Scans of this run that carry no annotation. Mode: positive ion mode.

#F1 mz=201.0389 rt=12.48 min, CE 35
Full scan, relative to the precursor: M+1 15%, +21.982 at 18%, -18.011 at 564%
m/z                relative abundance
-------------------------------------
134.9989           10.69
136.9587           22.08
136.9964           58.50
153.0093           11.66
154.9693           48.78
155.0068           68.16
160.0121           55.62
172.9801           8.44
172.9963           10.07
177.9856           13.53
178.0226           100.00
195.9879           11.90
196.0120           10.06
201.0388           13.21

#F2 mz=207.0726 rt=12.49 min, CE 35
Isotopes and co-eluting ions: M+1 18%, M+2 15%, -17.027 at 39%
m/z                relative abundance
-------------------------------------
76.1043            5.05
81.8939            5.67
96.8978            6.52
100.0246           32.54
118.0351           21.13
120.0143           12.70
143.0302           100.00
161.0408           20.09
166.0465           20.50
198.9433           5.61

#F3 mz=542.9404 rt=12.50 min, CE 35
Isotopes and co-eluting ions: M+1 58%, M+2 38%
m/z                relative abundance
-------------------------------------
54.0482            36.30
62.9200            35.11
71.0611            33.79
74.0215            29.79
74.0628            37.84
74.0872            32.28
74.0923            40.36
98.8809            34.03
136.0617           62.11
250.9795           100.00
273.2466           33.64
273.9960           49.39
291.9603           42.68
438.8023           38.13

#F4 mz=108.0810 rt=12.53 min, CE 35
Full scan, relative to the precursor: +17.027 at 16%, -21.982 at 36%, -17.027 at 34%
m/z                relative abundance
-------------------------------------
74.1012            1.34
95.9860            1.27
108.0811           100.00

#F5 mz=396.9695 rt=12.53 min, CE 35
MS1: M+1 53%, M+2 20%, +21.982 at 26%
m/z                relative abundance
-------------------------------------
52.9562            22.84
89.0696            27.17
192.9895           98.49
210.9998           82.71
216.0054           100.00
226.9641           37.18
226.9785           35.40
234.0153           57.47
239.0209           34.84
370.8979           33.72

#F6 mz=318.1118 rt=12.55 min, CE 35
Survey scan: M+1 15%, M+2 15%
m/z                relative abundance
-------------------------------------
217.8873           9.08
219.0171           11.07
230.0331           15.10
248.0437           49.41
254.0331           25.12
268.0484           10.02
270.0642           22.27
272.0439           14.29
272.0800           17.32
288.0746           17.48
290.0905           75.73
295.0960           74.56
313.1064           100.00
318.1122           23.88

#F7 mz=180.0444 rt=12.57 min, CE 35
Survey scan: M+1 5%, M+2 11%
m/z                relative abundance
-------------------------------------
116.9886           10.49
134.9990           100.00
153.0095           91.46
158.0149           33.96
176.0255           55.08

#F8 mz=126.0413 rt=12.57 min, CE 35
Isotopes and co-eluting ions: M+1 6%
m/z                relative abundance
-------------------------------------
84.9276            11.78
101.0253           51.60
102.0223           100.00
103.0192           13.84
103.0257           86.52
107.9916           10.31
119.0358           35.26
120.0326           68.78
121.0152           41.05
121.0300           10.43
121.0359           67.26
122.9431           7.10
126.0409           9.98

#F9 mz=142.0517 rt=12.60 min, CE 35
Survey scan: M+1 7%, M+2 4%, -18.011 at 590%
m/z                relative abundance
-------------------------------------
65.9535            9.84
101.0255           19.93
106.0482           11.24
118.8840           10.55
118.9860           10.52
119.0362           20.13
131.1465           9.04
136.9965           100.00

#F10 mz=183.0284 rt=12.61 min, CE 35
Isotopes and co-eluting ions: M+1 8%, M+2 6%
m/z                relative abundance
-------------------------------------
118.9860           4.45
136.9964           82.08
154.0101           4.85
155.0068           100.00
160.0123           32.98
178.0227           51.07
183.0282           5.21

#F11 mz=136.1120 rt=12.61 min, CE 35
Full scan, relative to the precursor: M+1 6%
m/z                relative abundance
-------------------------------------
121.0887           1.77
136.1121           100.00

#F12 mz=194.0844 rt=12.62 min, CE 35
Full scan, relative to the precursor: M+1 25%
m/z                relative abundance
-------------------------------------
58.0659            9.59
71.0736            5.98
72.0815            64.89
123.0112           21.47
135.0442           34.40
141.0214           2.74
147.0804           4.75
171.0616           4.43
194.0847           100.00

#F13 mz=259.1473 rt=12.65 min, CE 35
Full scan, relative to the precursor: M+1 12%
m/z                relative abundance
-------------------------------------
68.0981            6.71
73.9989            6.68
119.8336           6.30
192.8220           7.24
194.9658           9.08
199.1488           9.00
209.9670           10.85
212.9606           20.81
212.9763           100.00
214.9213           98.54
217.9814           7.71
231.1732           8.03
235.9924           96.78

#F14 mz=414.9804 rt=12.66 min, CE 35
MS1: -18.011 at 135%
m/z                relative abundance
-------------------------------------
51.9670            18.99
58.9235            17.53
73.9702            22.06
107.8484           18.64
119.0859           100.00
221.1296           21.91
221.1404           71.92
251.9806           58.98
254.9761           32.93
274.9970           24.58

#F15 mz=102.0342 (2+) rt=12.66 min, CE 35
m/z                relative abundance
-------------------------------------
56.9656            60.72
58.0659            15.29
60.9585            100.00
67.5106            31.55
70.0133            12.68
72.0815            5.23
74.0607            17.56
74.0972            29.45
76.5158            19.90
79.0185            75.19
88.0237            37.14
90.5264            14.73
99.5315            14.85
120.0327           5.91

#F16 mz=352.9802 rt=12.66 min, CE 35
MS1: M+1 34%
m/z                relative abundance
-------------------------------------
74.0373            10.41
74.0765            12.61
185.9014           10.12
192.9896           100.00
205.2273           14.75
211.0000           62.06
216.0054           75.44
228.2296           10.05
234.0156           58.30
239.0217           33.67
299.0689           12.07
301.9756           13.88

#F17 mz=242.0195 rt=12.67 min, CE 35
m/z                relative abundance
-------------------------------------
126.0552           9.30
133.9666           5.61
151.9769           6.98
180.1745           9.31
194.9873           13.92
195.9879           100.00
206.0212           6.57
212.9977           17.02
213.9984           81.35
218.9666           23.02
219.0039           53.71
226.1798           8.37
237.0144           36.55
242.0195           9.47

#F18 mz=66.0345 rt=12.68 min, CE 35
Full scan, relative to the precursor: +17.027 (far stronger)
m/z                relative abundance
-------------------------------------
55.6433            2.40
55.8592            2.92
55.8881            2.80
60.1045            2.46
60.6772            2.50
66.0346            100.00

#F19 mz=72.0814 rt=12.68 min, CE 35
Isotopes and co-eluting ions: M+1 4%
m/z                relative abundance
-------------------------------------
55.0551            14.09
57.0581            4.99
72.0815            100.00

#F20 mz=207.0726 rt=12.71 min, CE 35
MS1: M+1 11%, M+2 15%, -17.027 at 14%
m/z                relative abundance
-------------------------------------
68.0603            6.30
100.0247           37.26
118.0352           20.19
120.0145           11.41
143.0302           100.00
161.0405           36.47
166.0463           16.48
166.8491           7.32
182.9803           6.90
184.0453           7.06

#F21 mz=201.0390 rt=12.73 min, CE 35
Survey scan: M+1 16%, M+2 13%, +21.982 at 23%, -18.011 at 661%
m/z                relative abundance
-------------------------------------
134.9991           11.82
136.9587           30.22
136.9963           65.62
153.0093           12.34
154.9693           62.16
155.0069           60.11
160.0124           57.91
172.9801           17.37
172.9961           8.54
177.9855           15.75
178.0225           100.00
183.0287           11.82
196.0126           13.65
201.0392           9.67

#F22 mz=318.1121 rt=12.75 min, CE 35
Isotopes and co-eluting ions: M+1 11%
m/z                relative abundance
-------------------------------------
201.0067           8.45
215.7555           15.72
219.0171           9.05
230.0332           13.57
248.0437           41.06
254.0331           22.68
270.0645           20.87
272.0439           13.99
272.0797           19.58
288.0748           14.66
290.0905           80.42
295.0959           77.59
313.1065           100.00
318.1123           17.96

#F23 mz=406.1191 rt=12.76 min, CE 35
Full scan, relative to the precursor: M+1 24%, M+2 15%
m/z                relative abundance
-------------------------------------
143.0189           55.62
145.0348           18.26
155.0190           15.67
161.0294           65.14
167.0191           15.31
173.0294           23.33
184.0457           10.50
185.0295           58.45
203.0402           20.81
227.0401           44.78
245.0506           100.00
263.0607           26.98
305.0714           24.45
383.1033           53.22

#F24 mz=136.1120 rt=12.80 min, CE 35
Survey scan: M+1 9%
m/z                relative abundance
-------------------------------------
121.0887           2.05
136.1120           100.00

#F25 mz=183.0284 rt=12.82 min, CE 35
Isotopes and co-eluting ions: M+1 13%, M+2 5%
m/z                relative abundance
-------------------------------------
118.9860           4.22
136.9963           83.35
154.0101           5.43
155.0067           100.00
160.0122           33.64
178.0227           50.44
183.0282           4.22

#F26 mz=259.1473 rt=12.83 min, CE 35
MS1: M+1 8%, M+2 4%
m/z                relative abundance
-------------------------------------
77.9905            7.69
85.0116            7.79
93.9096            7.67
199.1475           8.74
212.9610           20.02
212.9761           100.00
217.1584           9.50
230.9864           11.58
231.1729           10.62
235.9923           81.30

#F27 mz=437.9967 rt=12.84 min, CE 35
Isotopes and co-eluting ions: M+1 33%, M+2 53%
m/z                relative abundance
-------------------------------------
56.0187            19.27
57.0243            19.02
78.9169            19.62
89.0602            26.49
106.0192           20.69
126.9456           22.97
152.2007           19.08
170.1856           20.07
217.9810           41.55
217.9942           92.29
239.1487           24.77
251.9808           29.44
274.9610           100.00
315.1448           19.34

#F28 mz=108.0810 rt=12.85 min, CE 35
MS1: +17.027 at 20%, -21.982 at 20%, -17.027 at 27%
m/z                relative abundance
-------------------------------------
71.0505            1.42
73.9993            1.53
74.1000            1.65
101.9874           1.26
108.0811           100.00

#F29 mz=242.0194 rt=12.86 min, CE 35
m/z                relative abundance
-------------------------------------
172.1162           6.22
180.1745           11.30
194.9872           16.10
195.9879           100.00
210.9645           7.33
212.9977           11.55
213.9983           87.01
214.1851           47.46
214.1982           16.87
218.0027           9.03
218.9664           23.13
219.0035           45.00
237.0145           39.31
242.0202           8.69

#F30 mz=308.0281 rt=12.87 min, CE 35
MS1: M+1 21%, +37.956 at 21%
m/z                relative abundance
-------------------------------------
155.0189           15.21
167.0188           15.28
173.0294           20.48
182.9811           31.59
185.0294           56.15
203.0404           27.71
206.9808           82.76
214.9716           64.36
224.9913           100.00
248.0072           16.75
267.0023           29.03
285.0121           66.80
303.0229           43.75
308.0284           42.90

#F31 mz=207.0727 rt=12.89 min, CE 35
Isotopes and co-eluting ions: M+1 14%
m/z                relative abundance
-------------------------------------
53.0616            5.59
64.9864            5.65
73.9401            5.93
100.0248           34.74
118.0351           22.91
120.0145           9.11
124.8955           6.71
138.0249           6.87
143.0302           100.00
161.0299           7.81
161.0408           26.12
166.0463           12.21
182.9815           8.55
198.9706           6.33

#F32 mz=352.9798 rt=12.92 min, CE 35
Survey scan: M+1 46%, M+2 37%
m/z                relative abundance
-------------------------------------
51.9308            11.36
63.9558            12.05
78.0309            12.83
100.8852           13.07
151.1326           12.02
151.9854           12.29
159.2000           12.09
192.9893           100.00
211.0000           83.59
216.0054           79.20
226.9721           15.04
234.0169           63.04
237.8111           14.32
239.0214           44.31

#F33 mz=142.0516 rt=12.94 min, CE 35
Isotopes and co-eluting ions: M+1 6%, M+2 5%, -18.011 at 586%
m/z                relative abundance
-------------------------------------
54.8915            7.07
61.9226            7.75
73.8809            10.18
73.9361            7.26
96.0529            8.36
101.0256           16.43
106.0485           10.21
118.0347           9.40
119.0358           13.78
131.0995           8.10
131.9076           8.33
136.9964           100.00
137.0017           15.58

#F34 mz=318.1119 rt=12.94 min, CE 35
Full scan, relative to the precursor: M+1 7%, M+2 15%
m/z                relative abundance
-------------------------------------
214.9234           19.03
219.0171           10.05
230.0332           13.27
248.0435           42.97
254.0331           29.52
268.0486           10.72
270.0639           21.63
272.0437           14.39
272.0800           17.30
288.0746           18.60
290.0904           85.50
295.0959           71.63
313.1064           100.00
318.1116           21.22

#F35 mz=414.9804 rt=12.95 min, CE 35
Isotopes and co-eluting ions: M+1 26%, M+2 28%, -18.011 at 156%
m/z                relative abundance
-------------------------------------
59.9863            31.27
99.0390            40.70
119.0856           100.00
125.8503           31.76
226.9834           37.77
251.9810           53.42
254.9756           46.31
274.9968           50.29
301.1960           35.72
345.6563           34.96
346.9508           35.91
408.2566           44.78

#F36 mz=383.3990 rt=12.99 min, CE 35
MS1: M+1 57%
m/z                relative abundance
-------------------------------------
100.9545           20.84
110.8552           22.27
124.9390           20.50
158.9954           20.39
195.1964           21.59
227.0389           23.19
248.9471           25.24
266.9572           100.00
267.9580           33.57
290.9233           35.82
308.9348           45.39
340.8999           22.38

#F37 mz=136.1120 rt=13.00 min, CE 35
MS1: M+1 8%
m/z                relative abundance
-------------------------------------
121.0889           1.80
136.1121           100.00

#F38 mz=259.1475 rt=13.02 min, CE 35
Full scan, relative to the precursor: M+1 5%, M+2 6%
m/z                relative abundance
-------------------------------------
125.8503           6.98
129.1001           7.42
133.1019           6.84
175.1123           12.59
191.9652           9.44
197.9411           7.50
209.9673           9.28
212.9610           19.89
212.9763           100.00
217.1588           12.52
219.0256           28.64
219.0385           16.10
229.2641           6.86
235.9922           80.57

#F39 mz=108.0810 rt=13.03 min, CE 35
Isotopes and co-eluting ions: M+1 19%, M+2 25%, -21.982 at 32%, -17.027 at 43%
m/z                relative abundance
-------------------------------------
74.0081            1.41
78.0268            1.30
91.0315            1.38
108.0811           100.00

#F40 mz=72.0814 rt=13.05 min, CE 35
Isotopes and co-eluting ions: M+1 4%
m/z                relative abundance
-------------------------------------
55.0550            12.98
57.0581            3.96
72.0815            100.00

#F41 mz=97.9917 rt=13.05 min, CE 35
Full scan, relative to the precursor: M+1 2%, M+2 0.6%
m/z                relative abundance
-------------------------------------
56.9656            100.00

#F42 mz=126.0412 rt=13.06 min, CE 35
m/z                relative abundance
-------------------------------------
84.0120            11.08
85.0514            11.39
100.0246           13.71
101.0256           68.72
102.0223           100.00
103.0194           14.97
103.0257           91.52
119.0356           51.72
120.0327           73.22
121.0151           53.47
121.0295           8.80
121.0310           9.71
121.0359           66.91
126.0413           12.43

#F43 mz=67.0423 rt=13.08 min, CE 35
m/z                relative abundance
-------------------------------------
67.0298            100.00
67.0379            28.93
67.0423            26.39
67.0550            24.08

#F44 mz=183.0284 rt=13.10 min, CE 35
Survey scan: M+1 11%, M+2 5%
m/z                relative abundance
-------------------------------------
118.9860           4.78
136.9963           84.96
154.0101           4.62
155.0068           100.00
160.0122           34.01
178.0228           55.86
183.0283           4.87

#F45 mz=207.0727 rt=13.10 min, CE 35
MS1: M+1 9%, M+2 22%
m/z                relative abundance
-------------------------------------
71.9135            5.43
78.0904            5.96
85.0998            5.34
100.0247           42.09
118.0352           22.41
120.0142           15.87
143.0302           100.00
161.0409           28.27
166.0459           15.41
182.9810           10.61
200.9912           8.04

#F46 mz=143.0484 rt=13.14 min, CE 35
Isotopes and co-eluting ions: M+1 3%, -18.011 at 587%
m/z                relative abundance
-------------------------------------
60.9584            91.07
74.0112            29.86
97.0764            83.12
100.1124           68.49
102.0222           46.70
110.0259           29.91
118.0353           48.46
120.0326           78.77
134.0276           26.88
136.0454           35.48
137.9977           100.00

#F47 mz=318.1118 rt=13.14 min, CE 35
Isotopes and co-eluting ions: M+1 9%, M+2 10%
m/z                relative abundance
-------------------------------------
216.9074           10.93
219.0173           8.15
230.0333           13.18
248.0437           51.07
254.0331           24.15
268.0488           10.59
270.0644           20.18
272.0436           17.87
272.0801           14.71
288.0747           18.66
290.0905           75.98
295.0960           75.10
313.1065           100.00
318.1123           20.54

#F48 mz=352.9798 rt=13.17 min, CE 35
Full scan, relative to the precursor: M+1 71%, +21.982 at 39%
m/z                relative abundance
-------------------------------------
51.0450            11.58
107.0864           14.23
117.9833           12.92
125.8539           12.66
127.0295           11.18
159.8640           11.85
171.9362           11.70
192.9896           95.07
211.0001           63.87
216.0055           100.00
234.0159           71.73
239.0224           31.05
301.9981           14.42
305.8683           12.18

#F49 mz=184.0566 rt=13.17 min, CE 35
m/z                relative abundance
-------------------------------------
117.0512           31.45
118.0352           19.89
135.0616           20.48
136.0455           20.35
136.9964           33.79
137.9974           100.00
143.0301           17.30
155.0069           35.84
156.0078           97.66
161.0134           36.57
161.0406           36.47
178.0226           14.88
179.0239           55.96
179.0512           18.30

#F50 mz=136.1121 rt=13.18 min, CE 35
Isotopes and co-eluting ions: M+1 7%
m/z                relative abundance
-------------------------------------
121.0889           1.75
136.1122           100.00

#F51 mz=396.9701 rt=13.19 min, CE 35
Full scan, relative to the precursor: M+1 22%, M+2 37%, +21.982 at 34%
m/z                relative abundance
-------------------------------------
61.0731            8.65
79.1098            9.46
97.1248            8.92
138.1540           8.31
190.2173           8.53
192.9897           33.23
211.0000           27.93
215.2202           15.80
215.2325           100.00
216.0052           46.36
234.0161           13.75
239.0208           12.78
301.9985           17.71
382.0209           14.11

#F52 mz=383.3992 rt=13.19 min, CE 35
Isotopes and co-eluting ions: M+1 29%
m/z                relative abundance
-------------------------------------
67.9968            14.59
73.9318            14.87
73.9612            18.59
73.9839            19.86
120.9044           16.08
121.0726           13.73
127.9303           16.08
193.1331           24.98
217.2367           100.00
248.9469           16.11
266.9576           48.73
290.9236           23.21
308.9350           28.78
313.1745           17.08

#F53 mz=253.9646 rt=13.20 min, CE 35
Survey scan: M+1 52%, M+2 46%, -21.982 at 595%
m/z                relative abundance
-------------------------------------
50.9044            5.18
55.9441            5.66
56.0070            5.17
65.0861            5.55
168.2119           7.20
187.9715           6.09
212.9382           88.77
221.8250           7.35
226.9780           8.18
229.9970           5.22
230.9487           100.00
248.9459           49.93
253.9643           17.82

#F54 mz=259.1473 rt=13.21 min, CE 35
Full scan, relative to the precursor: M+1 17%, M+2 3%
m/z                relative abundance
-------------------------------------
80.9247            7.18
95.0744            7.59
143.1785           8.67
148.9431           7.44
205.1886           9.48
212.9605           20.58
212.9761           100.00
217.1586           9.16
219.0357           37.23
235.9924           78.08
254.9660           8.01

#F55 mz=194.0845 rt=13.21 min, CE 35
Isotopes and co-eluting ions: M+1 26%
m/z                relative abundance
-------------------------------------
58.0659            8.30
71.0736            5.30
72.0815            71.58
123.0112           19.80
135.0441           38.48
141.0216           4.38
147.0807           6.00
149.0598           3.02
171.0615           5.22
194.0847           100.00

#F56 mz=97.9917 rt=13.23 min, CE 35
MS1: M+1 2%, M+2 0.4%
m/z                relative abundance
-------------------------------------
56.9656            100.00

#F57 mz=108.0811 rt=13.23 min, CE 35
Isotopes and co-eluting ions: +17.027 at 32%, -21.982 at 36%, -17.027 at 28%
m/z                relative abundance
-------------------------------------
60.7173            1.12
67.9563            1.45
70.7270            1.56
73.7321            1.30
73.7693            1.84
92.3734            1.23
92.4808            1.53
108.0811           100.00

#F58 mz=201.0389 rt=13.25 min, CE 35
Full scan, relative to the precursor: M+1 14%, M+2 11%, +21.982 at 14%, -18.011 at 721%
m/z                relative abundance
-------------------------------------
134.9990           11.49
136.9590           21.66
136.9963           50.73
154.9693           52.78
155.0069           72.61
160.0125           69.19
172.9802           13.79
176.0257           10.90
177.9855           11.98
178.0044           14.95
178.0228           100.00
183.0287           6.60
195.9876           10.47
201.0391           15.19

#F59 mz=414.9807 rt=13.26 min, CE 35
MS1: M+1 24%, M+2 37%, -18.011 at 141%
m/z                relative abundance
-------------------------------------
66.0930            10.33
71.0488            11.13
74.0724            12.02
74.0855            11.69
119.0859           42.21
123.0859           10.73
160.1326           12.44
172.8278           10.67
202.2475           11.11
214.0938           100.00
214.1071           86.43
251.9809           32.28
254.9762           14.17
321.7626           11.39

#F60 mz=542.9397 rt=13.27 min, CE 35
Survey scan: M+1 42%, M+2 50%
m/z                relative abundance
-------------------------------------
63.0467            31.91
105.8906           34.42
184.0232           30.91
201.2056           35.13
218.9080           30.40
250.9799           100.00
273.9957           49.61
291.9602           64.84
319.7368           32.67
326.1516           31.91
351.2126           34.42
380.3880           33.40
422.2000           32.01
446.8834           46.63

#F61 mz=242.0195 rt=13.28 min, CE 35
m/z                relative abundance
-------------------------------------
133.9670           7.95
150.9764           6.93
151.9773           10.62
174.9938           6.93
180.1745           15.10
194.9866           21.98
195.9877           100.00
212.9972           20.08
213.9982           93.21
218.9664           33.52
219.0037           48.95
224.8070           8.36
237.0143           42.70
242.0199           10.55

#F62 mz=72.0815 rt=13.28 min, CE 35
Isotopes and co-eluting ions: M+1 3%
m/z                relative abundance
-------------------------------------
55.0550            14.07
57.0581            4.98
72.0814            100.00

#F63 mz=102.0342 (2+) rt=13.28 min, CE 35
m/z                relative abundance
-------------------------------------
56.9656            67.31
58.0659            9.01
58.5053            5.89
60.9584            100.00
67.5106            29.14
72.0815            6.42
73.8237            6.40
74.0606            16.10
74.0971            47.78
76.5158            17.58
79.0185            73.65
88.0237            48.18
90.5264            13.34
99.5315            13.11

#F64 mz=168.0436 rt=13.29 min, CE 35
m/z                relative abundance
-------------------------------------
94.0292            4.34
102.0223           28.14
112.0396           4.08
120.0327           22.62
122.0120           10.61
140.0342           100.00
145.0278           34.95
163.0383           11.51

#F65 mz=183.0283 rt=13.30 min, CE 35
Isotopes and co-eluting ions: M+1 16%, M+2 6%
m/z                relative abundance
-------------------------------------
135.9997           4.31
136.9963           87.40
155.0067           100.00
160.0122           32.57
178.0227           53.86
183.0282           5.07

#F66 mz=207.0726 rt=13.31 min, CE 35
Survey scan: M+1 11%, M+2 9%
m/z                relative abundance
-------------------------------------
56.0657            5.52
67.9017            6.01
77.0997            6.29
100.0247           43.14
118.0354           15.20
120.0146           13.04
143.0301           100.00
161.0404           27.98
166.0464           13.59
188.9237           4.91
198.9710           8.53

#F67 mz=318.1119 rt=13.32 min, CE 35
m/z                relative abundance
-------------------------------------
201.0069           5.68
219.0173           7.88
230.0330           16.76
248.0437           46.26
254.0331           28.96
268.0487           9.91
270.0642           18.12
272.0439           16.97
272.0800           16.63
288.0750           18.84
290.0905           74.02
295.0958           80.03
313.1064           100.00
318.1117           19.38

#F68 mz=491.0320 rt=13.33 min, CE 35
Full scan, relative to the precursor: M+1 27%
m/z                relative abundance
-------------------------------------
136.0619           57.96
178.0721           14.92
213.9438           28.54
213.9569           26.68
236.9413           4.74
256.0083           10.38
274.0187           9.39
301.9763           5.52
335.9743           6.78
353.9853           9.40
388.0503           23.11
450.0060           18.04
468.0168           100.00
491.0332           14.75

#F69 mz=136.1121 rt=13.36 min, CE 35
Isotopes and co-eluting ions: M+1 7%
m/z                relative abundance
-------------------------------------
121.0889           1.75
136.1121           100.00

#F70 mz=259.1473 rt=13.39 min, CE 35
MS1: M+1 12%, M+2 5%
m/z                relative abundance
-------------------------------------
80.9568            10.95
97.9104            7.71
148.9295           7.68
180.0695           7.60
194.9507           8.51
209.9672           9.10
212.9609           24.01
212.9763           100.00
212.9865           12.85
217.1584           11.12
219.0381           43.38
235.9921           68.16
236.9933           8.76
247.0173           9.74

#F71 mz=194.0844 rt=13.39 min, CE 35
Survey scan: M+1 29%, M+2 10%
m/z                relative abundance
-------------------------------------
58.0659            9.83
71.0736            6.14
72.0815            61.67
123.0112           25.27
135.0441           34.28
141.0214           2.57
147.0804           6.46
171.0613           6.01
194.0846           100.00

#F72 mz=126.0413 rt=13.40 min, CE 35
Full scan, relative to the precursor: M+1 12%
m/z                relative abundance
-------------------------------------
67.9188            9.89
84.0119            8.11
101.0253           45.40
102.0223           100.00
102.9381           11.64
103.0194           14.27
103.0257           86.63
106.0938           7.17
119.0357           40.56
120.0145           18.87
120.0325           81.27
121.0149           49.64
121.0297           16.48
121.0361           63.74

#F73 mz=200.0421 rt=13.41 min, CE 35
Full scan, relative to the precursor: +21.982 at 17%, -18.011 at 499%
m/z                relative abundance
-------------------------------------
99.9710            8.58
132.9659           9.88
134.9636           11.28
135.9998           65.28
150.9767           16.63
152.9743           20.08
154.0103           74.32
158.0150           8.64
159.0158           56.64
173.9927           9.41
177.0263           100.00
182.0323           13.84
194.9868           27.10
200.0428           17.76

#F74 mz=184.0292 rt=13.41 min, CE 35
m/z                relative abundance
-------------------------------------
117.0511           27.17
118.0351           24.21
135.0616           22.80
136.0455           20.35
136.9964           34.03
137.9974           100.00
143.0302           16.58
155.0069           39.89
156.0078           97.22
161.0135           39.55
161.0408           39.70
178.0232           14.95
179.0238           62.16
179.0512           18.97

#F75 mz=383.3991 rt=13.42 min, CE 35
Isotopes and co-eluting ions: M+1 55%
m/z                relative abundance
-------------------------------------
81.9360            20.54
97.0907            24.99
159.8899           21.14
216.1162           100.00
216.1294           98.34
222.9594           20.98
248.9464           40.23
266.9576           97.46
267.9588           41.16
290.9242           42.33
308.9339           31.67
333.2935           25.37

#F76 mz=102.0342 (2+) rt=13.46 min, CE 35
m/z                relative abundance
-------------------------------------
56.9656            61.40
58.0659            10.13
60.9584            100.00
67.5106            25.54
70.0133            7.26
72.0813            5.70
74.0607            15.05
74.0971            39.79
76.5157            16.22
79.0185            72.87
88.0237            43.04
90.2362            4.52
90.5263            15.36
99.5316            12.96

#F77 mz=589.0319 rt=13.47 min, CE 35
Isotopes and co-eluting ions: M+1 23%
m/z                relative abundance
-------------------------------------
97.0289            15.56
217.9111           12.99
236.9410           31.76
254.9516           27.78
269.0019           14.88
312.9471           20.06
314.9511           23.71
330.9576           63.72
332.9621           15.43
365.0243           14.14
426.9905           17.07
444.9893           100.00
468.0066           13.89
589.0318           16.03

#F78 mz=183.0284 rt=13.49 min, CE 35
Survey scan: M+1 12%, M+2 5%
m/z                relative abundance
-------------------------------------
136.9964           81.35
154.0102           5.23
155.0068           100.00
160.0123           34.11
178.0228           49.98
183.0281           4.51

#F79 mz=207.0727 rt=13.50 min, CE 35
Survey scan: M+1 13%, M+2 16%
m/z                relative abundance
-------------------------------------
73.9542            4.88
82.0144            5.30
97.0712            4.38
100.0248           24.73
118.0353           19.58
120.0143           7.78
143.0302           100.00
161.0408           32.35
166.0465           14.66
193.1438           4.05
198.9704           4.75

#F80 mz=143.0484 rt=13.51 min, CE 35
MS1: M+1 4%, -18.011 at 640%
m/z                relative abundance
-------------------------------------
60.9584            79.90
77.0391            31.21
97.0764            79.18
100.1126           85.73
102.0222           72.26
108.9202           27.09
118.0351           65.24
120.0236           46.43
120.0326           100.00
120.0507           33.70
136.0451           42.80
137.9977           86.46

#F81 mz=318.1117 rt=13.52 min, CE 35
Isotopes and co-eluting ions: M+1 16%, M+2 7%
m/z                relative abundance
-------------------------------------
215.7581           15.39
219.0173           7.90
230.0332           14.26
248.0435           44.31
254.0331           22.99
268.0488           11.34
270.0643           17.82
272.0436           15.82
272.0797           16.83
288.0748           15.71
290.0904           69.82
295.0957           71.44
313.1064           100.00
318.1121           20.53

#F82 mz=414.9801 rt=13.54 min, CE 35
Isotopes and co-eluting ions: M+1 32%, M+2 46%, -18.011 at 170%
m/z                relative abundance
-------------------------------------
50.0002            24.57
67.0793            24.32
84.0159            26.86
119.0856           80.18
183.0406           29.13
219.0040           27.22
219.1664           100.00
219.1801           47.97
248.1104           27.44
251.9812           38.67
274.9967           41.67

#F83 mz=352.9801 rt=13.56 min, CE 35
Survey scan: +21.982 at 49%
m/z                relative abundance
-------------------------------------
67.9379            11.22
77.0632            11.80
133.0763           11.91
192.9896           88.13
201.1443           10.75
202.8109           11.98
210.9998           55.76
215.8940           100.00
216.0054           70.21
222.0230           12.02
234.0155           45.46
239.0213           44.97
296.2894           11.71
306.9010           13.53

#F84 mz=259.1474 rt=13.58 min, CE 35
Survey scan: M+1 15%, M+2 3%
m/z                relative abundance
-------------------------------------
58.0338            8.59
189.1277           9.81
212.9762           100.00
217.1583           15.67
220.2365           20.56
220.2493           23.75
231.1733           11.43
232.9597           8.72
235.9921           98.29

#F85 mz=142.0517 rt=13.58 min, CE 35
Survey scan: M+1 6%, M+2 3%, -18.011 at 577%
m/z                relative abundance
-------------------------------------
57.9107            8.62
84.0582            8.76
96.0530            13.81
101.0255           12.59
106.8612           8.05
119.0358           20.14
136.9963           100.00

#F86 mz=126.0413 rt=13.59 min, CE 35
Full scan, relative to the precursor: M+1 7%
m/z                relative abundance
-------------------------------------
84.9275            8.51
85.0154            8.58
101.0254           48.44
102.0224           100.00
103.0194           17.13
103.0257           77.25
114.9250           8.77
119.0359           34.79
120.0146           10.37
120.0327           73.88
121.0152           56.54
121.0361           53.76

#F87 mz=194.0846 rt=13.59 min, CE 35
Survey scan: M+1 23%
m/z                relative abundance
-------------------------------------
58.0659            10.30
71.0736            4.95
72.0815            65.58
123.0112           20.56
135.0442           32.89
147.0804           4.34
149.0602           2.81
171.0615           6.20
194.0846           100.00

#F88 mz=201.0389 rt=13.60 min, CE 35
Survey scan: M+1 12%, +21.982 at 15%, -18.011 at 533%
m/z                relative abundance
-------------------------------------
134.9989           13.98
136.9588           30.18
136.9964           62.65
152.9738           11.80
153.0097           13.87
154.9693           64.75
154.9995           9.73
155.0067           66.60
160.0121           67.38
172.9802           18.48
178.0052           14.44
178.0225           100.00
183.0294           12.23
201.0389           18.75

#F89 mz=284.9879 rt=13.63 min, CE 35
m/z                relative abundance
-------------------------------------
89.0599            25.66
111.1515           28.42
150.9767           75.00
159.0572           29.98
162.9242           28.17
173.9926           48.61
200.2242           28.54
209.1345           27.47
209.8216           29.25
218.8055           100.00
218.8183           42.50

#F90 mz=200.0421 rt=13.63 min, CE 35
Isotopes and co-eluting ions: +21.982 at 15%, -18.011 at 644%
m/z                relative abundance
-------------------------------------
132.9659           14.10
134.9634           10.49
134.9991           14.36
135.9998           64.94
150.9764           24.04
152.9739           16.53
153.0097           13.32
154.0103           59.57
159.0158           68.85
176.0257           16.24
177.0264           100.00
182.0315           16.33
194.9870           22.83
200.0424           17.59

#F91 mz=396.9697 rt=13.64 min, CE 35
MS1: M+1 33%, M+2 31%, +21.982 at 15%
m/z                relative abundance
-------------------------------------
50.0156            22.00
151.9661           23.78
192.9897           89.70
211.0004           64.94
216.0055           100.00
220.8188           99.56
231.1550           29.96
234.0160           65.48
239.0213           30.91
280.0299           23.03
291.0872           23.94
381.1553           33.54

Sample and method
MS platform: Q Exactive
Study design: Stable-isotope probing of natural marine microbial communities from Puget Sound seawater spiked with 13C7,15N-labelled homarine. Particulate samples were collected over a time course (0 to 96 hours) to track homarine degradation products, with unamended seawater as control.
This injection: material: standard mix of compounds in water; method: HILIC positive mode DDA; run type: standard; chromatography: HILIC; SeQuant ZIC- pHILIC (150 x 2.1mm,5um); sample source: Standards
Project: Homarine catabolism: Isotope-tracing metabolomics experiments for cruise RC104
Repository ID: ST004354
